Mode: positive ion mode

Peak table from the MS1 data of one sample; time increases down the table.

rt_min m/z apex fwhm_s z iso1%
15.21 526.502 3.4e1 4 - -
15.21 449.240 3.1e1 4 - -
15.21 825.469 2.1e1 6 - -
15.21 523.472 2.0e1 5 - -
15.21 113.520 1.7e1 9 - -
15.22 830.442 7.8e1 5 1 43
15.22 101.014 3.8e1 39 - -
15.22 609.560 2.2e1 6 - -
15.23 223.984 5.1e1 10 - -
15.23 538.495 5.0e1 15 - -
15.23 534.474 5.0e1 7 - -
15.23 612.590 1.6e1 6 - -
15.24 524.478 5.2e1 14 - -
15.24 510.456 4.6e1 5 - -
15.24 337.259 3.2e1 6 - -
15.24 575.478 2.7e1 11 - -
15.24 485.249 2.6e1 3 - -
15.24 266.112 2.6e1 4 - -
15.24 635.576 2.5e1 4 - -
15.24 581.534 2.0e1 4 - -
15.25 608.571 4.5e1 6 - -
15.25 604.540 3.7e1 4 - -
15.25 467.241 2.8e1 4 - -
15.25 621.577 2.5e1 3 - -
15.25 702.618 1.9e1 7 - -
15.26 186.976 6.4e1 31 - -
15.26 471.293 5.6e1 7 - -
15.26 824.483 4.6e1 6 - -
15.26 509.233 3.6e1 8 - -
15.26 314.260 3.4e1 5 - -
15.26 648.597 3.1e1 3 - -
15.26 512.475 3.1e1 5 - -
15.26 672.582 2.4e1 7 - -
15.26 626.614 1.6e1 3 - -
15.26 182.960 6.4e1 9 - -
15.26 115.970 5.7e1 11 - -
15.26 552.514 4.8e1 4 - -
15.26 337.253 3.4e1 7 - -
15.27 510.469 4.4e1 4 - -
15.27 508.449 4.4e1 23 - -
15.27 630.546 2.6e1 6 - -
15.27 518.435 2.0e1 7 - -
15.27 478.404 1.6e1 7 - -
15.28 186.981 5.9e1 7 - -
15.28 588.499 4.1e1 6 - -
15.28 393.184 4.0e1 4 - -
15.28 560.476 3.8e1 12 - -
15.28 646.569 3.3e1 6 - -
15.28 520.457 3.2e1 8 - -
15.28 660.596 3.1e1 3 - -
15.28 973.468 2.8e1 3 - -
15.28 706.648 1.9e1 4 - -
15.29 548.479 5.5e1 10 - -
15.29 576.503 5.0e1 9 - -
15.29 616.211 3.3e1 3 - -
15.29 625.235 2.6e1 4 - -
15.29 494.767 1.6e1 4 - -
15.29 584.584 1.5e1 3 - -
15.30 550.492 5.5e1 18 - -
15.30 641.212 3.1e1 4 1 41
15.30 495.262 2.8e1 3 - -
15.30 586.489 2.2e1 3 - -
15.30 539.173 1.7e1 4 - -
15.30 455.257 1.5e1 4 - -
15.30 497.440 1.3e1 4 - -
15.31 568.153 6.2e1 4 - -
15.31 564.505 6.0e1 12 - -
15.31 594.550 5.9e1 14 - -
15.31 599.367 4.7e1 5 - -
15.31 582.165 4.2e1 3 - -
15.31 648.577 3.8e1 6 - -
15.31 424.284 3.2e1 5 - -
15.31 546.459 3.2e1 7 - -
15.31 591.531 2.6e1 3 - -
15.31 551.503 2.5e1 3 - -
15.31 567.536 2.5e1 4 - -
15.31 558.464 2.3e1 5 - -
15.31 555.145 2.2e1 3 - -
15.31 597.577 1.8e1 4 - -
15.31 144.984 5.8e1 29 - -
15.31 372.088 4.3e1 3 - -
15.31 554.139 3.1e1 3 - -
15.31 468.418 1.6e1 5 - -
15.32 145.961 5.2e1 4 - -
15.32 142.991 4.2e1 20 - -
15.33 182.963 6.1e1 13 - -
15.33 427.271 5.7e1 6 - -
15.33 592.531 5.7e1 14 - -
15.33 617.372 5.6e1 4 - -
15.33 590.515 4.7e1 10 - -
15.33 828.458 4.1e1 5 - -
15.33 568.526 3.6e1 5 - -
15.33 284.899 3.3e1 7 - -
15.33 537.487 3.2e1 4 - -
15.33 676.627 2.6e1 3 - -
15.33 642.546 1.9e1 3 - -
15.33 612.496 1.9e1 5 - -
15.33 273.158 1.5e1 4 - -
15.34 270.266 2.4e1 4 - -
15.34 483.438 1.6e1 6 - -
